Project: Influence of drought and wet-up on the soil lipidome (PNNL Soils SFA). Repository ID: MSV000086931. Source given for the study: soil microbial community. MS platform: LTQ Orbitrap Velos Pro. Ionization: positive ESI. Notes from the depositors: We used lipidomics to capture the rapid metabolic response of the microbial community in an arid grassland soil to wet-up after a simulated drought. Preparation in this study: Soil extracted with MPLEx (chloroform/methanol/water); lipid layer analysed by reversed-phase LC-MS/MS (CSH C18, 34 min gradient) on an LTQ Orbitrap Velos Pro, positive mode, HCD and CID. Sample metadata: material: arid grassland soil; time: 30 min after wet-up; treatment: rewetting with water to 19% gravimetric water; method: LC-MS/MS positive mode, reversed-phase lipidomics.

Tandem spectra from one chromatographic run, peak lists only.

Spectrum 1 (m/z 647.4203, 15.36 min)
# ProductMz | abundance
591.4196 | 1000
535.3354 | 550
629.5648 | 470
479.2751 | 440
423.2158 | 96
628.5728 | 81
536.3516 | 67
605.6829 | 60
480.2840 | 52
611.5170 | 48
379.3111 | 45
579.5104 | 38
592.4024 | 37
177.1212 | 35

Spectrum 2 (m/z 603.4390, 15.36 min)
# ProductMz | abundance
535.3989 | 1000
585.5516 | 256
467.3767 | 108
479.3465 | 84
411.2820 | 75
409.3223 | 72
584.7110 | 47
533.4861 | 42
353.3293 | 37
536.0355 | 35
517.4580 | 24
465.3691 | 21
477.4086 | 20
547.3367 | 17

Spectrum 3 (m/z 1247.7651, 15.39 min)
# ProductMz | abundance
1099.7037 | 1000
952.5952 | 829
846.4836 | 653
1229.7716 | 324
839.5675 | 303
733.5051 | 177
1099.0846 | 169
556.2831 | 109
692.4758 | 92
1086.9567 | 71
861.5795 | 59
714.4712 | 45
1162.0206 | 42
1215.7357 | 36

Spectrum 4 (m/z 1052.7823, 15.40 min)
# ProductMz | abundance
628.4459 | 1000
1034.8217 | 948
629.4822 | 576
627.3864 | 500
610.4158 | 177
1035.8052 | 161
611.4390 | 141
1020.8353 | 113
1016.5670 | 90
822.4647 | 74
725.6722 | 71
726.5284 | 70
921.8117 | 69
609.4379 | 53

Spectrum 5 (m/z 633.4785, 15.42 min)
# ProductMz | abundance
615.5309 | 1000
565.5068 | 266
349.2420 | 172
597.5682 | 113
331.2361 | 113
591.5765 | 107
577.3800 | 106
509.3616 | 104
616.5516 | 53
493.4849 | 38
405.1743 | 36

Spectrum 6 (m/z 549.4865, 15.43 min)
# ProductMz | abundance
481.3201 | 1000
531.4579 | 605
299.2158 | 245
425.2903 | 122
413.3221 | 109
530.6104 | 105
251.1649 | 104
237.1172 | 95
503.4947 | 89
341.1885 | 86
475.4055 | 85
345.2202 | 84
493.3803 | 76
357.1949 | 72

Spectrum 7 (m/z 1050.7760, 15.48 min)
# ProductMz | abundance
627.4502 | 1000
1032.8284 | 351
609.5494 | 206
1033.7919 | 76
626.7953 | 70
557.8974 | 51
919.8643 | 49
599.5683 | 48
641.4329 | 33
1022.8206 | 28
591.3721 | 26
933.8450 | 24
858.8525 | 20
1015.0824 | 20

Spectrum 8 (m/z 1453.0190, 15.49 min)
# ProductMz | abundance
1277.0609 | 1000
1278.0515 | 867

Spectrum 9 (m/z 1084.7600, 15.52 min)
# ProductMz | abundance
661.3972 | 1000
643.3972 | 469
1066.8048 | 202
625.3908 | 54
592.3530 | 52
919.7939 | 44
679.4112 | 29
901.6975 | 24
675.4594 | 22
647.4065 | 20
662.5698 | 18
705.7520 | 17
606.4761 | 12
824.6553 | 12

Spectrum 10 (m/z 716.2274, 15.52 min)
# ProductMz | abundance
355.0691 | 1000
237.0786 | 708
341.0169 | 642
281.0503 | 329
266.9983 | 231
359.0274 | 219
285.0089 | 180
223.0630 | 170
429.0875 | 145
282.2784 | 130
184.0725 | 103
149.0446 | 100
299.0606 | 98
662.6049 | 70

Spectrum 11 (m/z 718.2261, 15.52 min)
# ProductMz | abundance
669.0967 | 1000
699.6169 | 726
683.0751 | 667
431.0770 | 638
700.5783 | 494
447.1073 | 395
429.0609 | 313
430.0944 | 265
373.1375 | 175
681.6879 | 166
446.1576 | 154
445.1368 | 150
372.0911 | 139
357.0248 | 136

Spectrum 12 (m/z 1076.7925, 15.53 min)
# ProductMz | abundance
609.4003 | 1000
604.4976 | 543
627.3989 | 539
552.6344 | 467
656.3495 | 467
664.3803 | 459
519.4095 | 440
259.0588 | 433
725.6937 | 419
570.6026 | 406
358.3487 | 399
260.7312 | 396
317.2657 | 394
943.9712 | 381

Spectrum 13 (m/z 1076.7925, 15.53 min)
# ProductMz | abundance
627.4636 | 1000
1058.8541 | 288
609.5133 | 168
945.9314 | 48
1059.9055 | 32
963.9148 | 30
1044.9347 | 29
628.4098 | 24
591.4534 | 22
1040.9679 | 22
1008.6855 | 20
1033.0198 | 17
608.8845 | 16
992.5191 | 15

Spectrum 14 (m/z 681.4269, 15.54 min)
# ProductMz | abundance
513.2392 | 1000
569.3018 | 709
537.2758 | 276
591.3590 | 236
645.6285 | 207
535.2963 | 204
639.5664 | 179
625.3646 | 177
381.3835 | 175
647.4213 | 148
593.3381 | 143
481.2128 | 121
495.2677 | 102
457.1772 | 97

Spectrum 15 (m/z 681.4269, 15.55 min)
# ProductMz | abundance
625.4172 | 1000
663.6641 | 210
569.3937 | 161
647.5430 | 111
662.7099 | 60
645.7033 | 42
639.6980 | 35
591.5832 | 31
626.2726 | 29
237.0791 | 19
469.5549 | 10
653.6113 | 10

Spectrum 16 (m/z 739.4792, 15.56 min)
# ProductMz | abundance
721.6088 | 1000
720.6394 | 511
681.6734 | 496
703.6138 | 169
694.5796 | 144
693.5777 | 140
707.4215 | 98
722.5626 | 64
702.5900 | 55
663.6077 | 44
680.5739 | 40
711.6086 | 36
685.7339 | 31
679.5814 | 31

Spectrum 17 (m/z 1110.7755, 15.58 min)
# ProductMz | abundance
661.4609 | 1000
643.4892 | 477
1092.8722 | 257
675.4397 | 44
625.4264 | 39
592.5171 | 35
657.5632 | 31
945.7859 | 27
679.4885 | 26
1078.8090 | 21
927.8300 | 18
1074.8226 | 16
628.7436 | 15
1052.8988 | 15

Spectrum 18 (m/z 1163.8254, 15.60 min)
# ProductMz | abundance
1145.7316 | 1000
1127.8525 | 162
1131.7979 | 82
1119.5642 | 77
1135.9445 | 76
1146.8195 | 73
735.4832 | 73
1095.7850 | 72
925.5094 | 65
885.6158 | 60
1105.6995 | 59
907.7318 | 54
850.5218 | 51
1133.1592 | 48

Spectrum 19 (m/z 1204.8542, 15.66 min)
# ProductMz | abundance
1186.8999 | 1000
1168.9354 | 174
758.6163 | 171
836.4451 | 160
886.7859 | 155
968.8401 | 145
1000.8470 | 131
740.6990 | 128
790.7903 | 95
772.8557 | 89
1144.9539 | 89
1096.9851 | 87
1047.1094 | 80
1177.1169 | 80

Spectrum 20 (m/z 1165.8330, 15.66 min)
# ProductMz | abundance
1147.9017 | 1000
1129.8817 | 177
1133.8358 | 169
1122.0115 | 123
737.5510 | 96
1149.1306 | 81
1105.8660 | 71
1103.8771 | 71
852.8384 | 66
1096.8678 | 60
627.6013 | 53
1135.6791 | 53
1098.0645 | 52
1137.8306 | 49

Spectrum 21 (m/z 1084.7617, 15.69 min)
# ProductMz | abundance
661.4294 | 1000
643.4158 | 390
1066.8239 | 243
592.3551 | 60
625.4051 | 57
647.4473 | 56
919.7893 | 39
679.5027 | 27
675.5375 | 18
629.4677 | 16
901.7518 | 15
662.1465 | 15
1040.8895 | 15
479.3757 | 12

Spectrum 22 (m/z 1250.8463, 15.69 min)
# ProductMz | abundance
1232.8767 | 1000
837.4960 | 645
1233.7734 | 601
1164.9934 | 326
995.6700 | 156
827.5704 | 151
1164.0801 | 137
1101.7784 | 91
1089.8765 | 91
1222.7914 | 89
694.3645 | 70
1182.6488 | 66
1206.1125 | 66
994.7431 | 62

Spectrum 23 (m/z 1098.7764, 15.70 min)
# ProductMz | abundance
661.4600 | 1000
689.5412 | 547
1080.8322 | 478
643.5189 | 252
671.5460 | 186
675.5925 | 84
985.8186 | 77
933.8376 | 61
1054.7596 | 50
1070.8931 | 41
967.8549 | 40
1066.6686 | 36
1063.0135 | 31
939.8958 | 27

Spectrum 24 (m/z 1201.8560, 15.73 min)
# ProductMz | abundance
387.3394 | 1000
370.3642 | 950
1046.7999 | 911
823.2866 | 875
838.9586 | 873
219.7701 | 839
680.4265 | 787
329.0942 | 777

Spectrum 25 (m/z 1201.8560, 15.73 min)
# ProductMz | abundance
1183.8478 | 1000
1165.9164 | 166
1117.8457 | 124
1148.1132 | 116
793.8252 | 115
1125.8730 | 109
1143.8066 | 107
1084.7598 | 97
923.6000 | 93
1083.9062 | 89
985.7321 | 88
1184.9669 | 78
625.5431 | 72
1169.7524 | 66

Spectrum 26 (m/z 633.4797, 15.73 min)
# ProductMz | abundance
615.5180 | 1000
565.3897 | 273
577.4143 | 145
597.5290 | 104
349.2217 | 87
591.5827 | 84
331.2164 | 77
509.4612 | 74
616.4315 | 71
492.5695 | 64
601.5075 | 48
493.4216 | 47
579.6191 | 36
497.4870 | 35

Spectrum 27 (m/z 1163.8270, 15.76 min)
# ProductMz | abundance
1145.8693 | 1000
1127.8510 | 218
885.3981 | 161
1094.5004 | 118
1099.8691 | 102
1131.9104 | 97
1087.7941 | 96
792.7252 | 84
812.6815 | 74
1103.8066 | 69
1113.6949 | 68
1105.7036 | 67
1147.4838 | 58
1037.0062 | 53

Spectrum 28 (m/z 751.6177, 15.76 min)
# ProductMz | abundance
647.6511 | 1000
709.8069 | 479
665.6626 | 426
733.7200 | 409
629.6658 | 208
605.6705 | 105
733.1190 | 89
691.6792 | 39
633.5810 | 21
435.4770 | 20
436.4986 | 20
648.6921 | 18
734.5706 | 17
651.6802 | 13

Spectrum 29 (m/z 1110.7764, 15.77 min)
# ProductMz | abundance
661.5054 | 1000
643.4507 | 491
1092.8608 | 375
625.4818 | 62
592.3759 | 57
1052.8547 | 56
675.4349 | 54
679.5018 | 29
1074.8855 | 27
945.8791 | 27
927.8564 | 21
1078.8818 | 19
850.5287 | 19
1041.9480 | 18

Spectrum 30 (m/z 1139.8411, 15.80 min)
# ProductMz | abundance
1121.8776 | 1000
661.5171 | 362
643.4054 | 335
662.5549 | 326
1103.8353 | 225
861.6753 | 178
974.8694 | 123
1085.8505 | 104
1095.8912 | 100
1122.9048 | 87
793.7902 | 83
1070.7775 | 75
644.4500 | 69
899.9827 | 62

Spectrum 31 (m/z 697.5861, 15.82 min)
# ProductMz | abundance
648.5909 | 1000
679.6514 | 489
630.6218 | 135
678.7532 | 108
566.4671 | 104
250.1635 | 99
680.5870 | 93
661.6426 | 80
498.4554 | 64
639.6641 | 60
592.5136 | 43
430.2902 | 38
512.4672 | 37
344.2920 | 34

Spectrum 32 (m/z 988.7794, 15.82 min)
# ProductMz | abundance
988.7773 | 1000
143.0701 | 24
111.0438 | 7
115.0751 | 6

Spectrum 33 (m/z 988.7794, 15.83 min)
# ProductMz | abundance
970.9915 | 1000

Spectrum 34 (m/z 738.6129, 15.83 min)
# ProductMz | abundance
720.6175 | 1000
719.6816 | 173
680.6036 | 72
721.5099 | 67
702.6503 | 56
679.5443 | 26
703.6294 | 26
706.7024 | 25
693.2997 | 23
701.6855 | 20
549.4677 | 18
675.4527 | 12
647.0665 | 11
648.6985 | 11

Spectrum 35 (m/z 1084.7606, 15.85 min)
# ProductMz | abundance
661.4180 | 1000
643.4083 | 396
1066.7939 | 179
592.3826 | 58
625.4052 | 43
633.4486 | 29
919.8019 | 25
615.4313 | 19
679.5021 | 14
901.8350 | 14
1048.6616 | 12

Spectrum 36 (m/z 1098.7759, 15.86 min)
# ProductMz | abundance
675.4473 | 1000
661.4238 | 962
1080.8263 | 845
689.4979 | 648
671.4238 | 255
643.4039 | 195
657.5715 | 133
1062.7540 | 115
933.8132 | 108
1054.3878 | 96
1070.8615 | 90
662.9422 | 74
1081.9236 | 68
766.8560 | 68

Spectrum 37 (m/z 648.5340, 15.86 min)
# ProductMz | abundance
630.5699 | 1000
507.4865 | 196
592.4880 | 165
606.5973 | 152
250.1533 | 122
538.5198 | 90
631.5123 | 87
498.3913 | 72
524.4655 | 64
421.3243 | 62
470.4074 | 61
296.2270 | 59
580.3275 | 57
252.1464 | 55

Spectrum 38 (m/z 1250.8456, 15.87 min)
# ProductMz | abundance
1232.9774 | 1000
1164.9958 | 267
1214.9927 | 205
1233.9666 | 189
837.4453 | 129
1218.7666 | 99
673.5317 | 66
1232.2322 | 65
972.6711 | 50
1180.7201 | 47
994.7465 | 44
1046.6183 | 40
1161.9850 | 38
1024.6586 | 37

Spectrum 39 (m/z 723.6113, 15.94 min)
# ProductMz | abundance
705.6685 | 1000
704.9728 | 175
665.6965 | 138
687.6841 | 81
706.4856 | 80
337.3176 | 40
369.3022 | 34
325.3023 | 27
351.3969 | 20
661.6933 | 20
355.3492 | 17
679.6447 | 17
655.4805 | 14
677.7099 | 13

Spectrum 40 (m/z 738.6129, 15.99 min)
# ProductMz | abundance
720.6343 | 1000
738.6166 | 440
719.6683 | 231
721.5645 | 188
702.5346 | 124
680.6053 | 95
693.5894 | 65
549.2644 | 58
694.7200 | 48
703.5093 | 48
597.4412 | 44
692.6787 | 39
481.3760 | 39
679.5922 | 37

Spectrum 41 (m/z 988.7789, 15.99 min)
# ProductMz | abundance
988.7765 | 1000
143.0700 | 26
111.0437 | 7
115.0748 | 5

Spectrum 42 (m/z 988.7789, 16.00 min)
# ProductMz | abundance
970.8487 | 1000

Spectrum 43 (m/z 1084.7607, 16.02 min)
# ProductMz | abundance
661.4125 | 1000
643.4332 | 466
1066.7885 | 188
625.4713 | 63
919.7415 | 54
592.4346 | 42
679.4832 | 33
662.1942 | 18
901.7771 | 13
479.3241 | 11
496.4180 | 11

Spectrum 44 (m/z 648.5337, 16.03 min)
# ProductMz | abundance
630.5572 | 1000
592.4660 | 542
606.4937 | 193
250.1487 | 165
631.5054 | 126
524.5677 | 93
538.5791 | 81
507.5117 | 80
498.4440 | 79
377.3464 | 78
339.3170 | 72
578.5316 | 72
430.3958 | 71
552.5964 | 70

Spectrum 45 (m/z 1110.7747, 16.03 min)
# ProductMz | abundance
1110.7628 | 1000
643.3728 | 130
604.4945 | 129
519.4127 | 105
422.3953 | 77
461.2722 | 74
586.4913 | 65
393.3309 | 54
450.3958 | 53
530.2951 | 52
296.1977 | 52
708.4844 | 47
672.4062 | 47
397.2509 | 45

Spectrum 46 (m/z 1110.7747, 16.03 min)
# ProductMz | abundance
661.4058 | 1000
643.4458 | 475
1092.8430 | 203
625.4531 | 55
592.4842 | 49
945.7352 | 38
675.4674 | 23
679.4692 | 16
657.5148 | 15

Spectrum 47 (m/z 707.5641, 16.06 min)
# ProductMz | abundance
449.4090 | 1000
477.4036 | 886
591.5444 | 391
231.1698 | 356
665.5811 | 327
605.5604 | 246
185.1645 | 227
436.4139 | 164
199.1801 | 111
213.1591 | 109
364.3201 | 103
382.3307 | 74
227.1753 | 64
132.1016 | 63

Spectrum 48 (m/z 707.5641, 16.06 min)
# ProductMz | abundance
594.5292 | 1000
608.5205 | 556
689.6266 | 277
231.1386 | 159
633.6173 | 147
477.4511 | 143
576.5221 | 135
344.2587 | 112
665.6722 | 112
647.6082 | 95
590.4988 | 80
679.5530 | 67
688.6969 | 46
495.4750 | 34

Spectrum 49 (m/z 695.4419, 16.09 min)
# ProductMz | abundance
647.4450 | 1000
639.3769 | 673
677.5748 | 163
583.3154 | 78
621.4196 | 65
676.8570 | 53
565.3638 | 31
648.4271 | 15
591.4347 | 13
659.6111 | 11
637.5460 | 11
640.5174 | 10
509.3166 | 10

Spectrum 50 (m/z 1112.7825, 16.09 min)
# ProductMz | abundance
662.4493 | 1000
663.5226 | 784
1094.9384 | 549
661.4164 | 485
644.4890 | 475
645.4391 | 380
643.5172 | 184
947.9027 | 55
626.4860 | 54
625.3681 | 45
593.4692 | 44
594.3939 | 33
627.4580 | 32
929.0985 | 31

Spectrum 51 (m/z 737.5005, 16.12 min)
# ProductMz | abundance
719.5847 | 1000
718.6036 | 366
701.6686 | 172
596.5234 | 88
720.5653 | 71
679.5744 | 66
623.6271 | 51
645.6810 | 48
411.3492 | 47
691.7361 | 47
648.5634 | 46
595.6240 | 45
705.5881 | 45
647.7717 | 41

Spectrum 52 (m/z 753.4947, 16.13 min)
# ProductMz | abundance
735.6138 | 1000
708.6183 | 552
734.6498 | 372
707.7049 | 186
717.6721 | 135
441.4612 | 119
736.4981 | 94
515.4396 | 63
695.6207 | 57
514.3992 | 56
721.7560 | 53
693.7985 | 50
706.5331 | 44
716.8643 | 43

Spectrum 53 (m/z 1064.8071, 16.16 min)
# ProductMz | abundance
1046.8451 | 1000
641.4601 | 544
1047.9066 | 214
1028.8788 | 157
627.5313 | 112
1032.9863 | 105
804.6053 | 72
994.8410 | 72
926.6312 | 70
894.5581 | 69
1029.9520 | 64
708.7362 | 62
841.7896 | 59
1033.7855 | 53

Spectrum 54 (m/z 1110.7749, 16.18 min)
# ProductMz | abundance
661.4176 | 1000
643.4042 | 477
1092.8408 | 257
1052.8661 | 180
647.4784 | 75
625.3544 | 64
592.4136 | 49
629.3882 | 32
679.5199 | 27
945.7142 | 22
927.9268 | 17
662.3558 | 16
1051.9222 | 15
628.4186 | 15

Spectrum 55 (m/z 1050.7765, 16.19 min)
# ProductMz | abundance
627.4296 | 1000
609.4310 | 420
1032.7959 | 241
558.5409 | 49
919.7257 | 47
591.3995 | 39
901.6785 | 35
645.4168 | 35
628.2662 | 21
496.3434 | 18
478.3940 | 17
937.8194 | 16
1033.6198 | 11
1014.7653 | 11

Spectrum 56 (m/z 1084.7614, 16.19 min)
# ProductMz | abundance
661.4170 | 1000
647.3543 | 518
643.5079 | 418
1066.7899 | 389
629.3811 | 241
919.8468 | 54
901.6346 | 49
592.5021 | 39
625.4732 | 37
679.5426 | 32
578.2969 | 25
611.3667 | 24
1052.9055 | 24
719.6980 | 21

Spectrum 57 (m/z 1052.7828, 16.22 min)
# ProductMz | abundance
610.3985 | 1000
494.4034 | 736
611.4017 | 715
579.4909 | 520
592.3871 | 474
173.1277 | 471
495.4068 | 459
493.3973 | 449
201.1231 | 443
609.3929 | 434
296.1968 | 397
580.4937 | 386
607.4855 | 368
314.2057 | 353

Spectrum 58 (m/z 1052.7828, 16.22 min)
# ProductMz | abundance
628.4733 | 1000
629.4679 | 715
1034.8291 | 442
627.4645 | 420
610.4804 | 372
611.4598 | 245
609.4576 | 186
921.8845 | 61
559.4581 | 55
560.4422 | 40
558.4951 | 34
592.5530 | 33
646.5333 | 26
903.8495 | 25

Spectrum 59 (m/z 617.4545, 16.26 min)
# ProductMz | abundance
549.3690 | 1000
599.4492 | 213
481.3585 | 118
493.3453 | 115
409.2809 | 101
425.2995 | 71
533.4368 | 38
353.2858 | 31
547.4359 | 27
531.4524 | 26
550.0652 | 24
477.3412 | 23
581.4779 | 22
291.1320 | 21

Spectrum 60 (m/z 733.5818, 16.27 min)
# ProductMz | abundance
620.5208 | 1000
634.5801 | 293
715.6403 | 274
602.5301 | 145
503.4354 | 124
231.1302 | 110
344.2378 | 89
714.7615 | 80
616.5368 | 54
705.5838 | 53
633.9590 | 48
716.6613 | 41
697.6598 | 35
521.5051 | 23
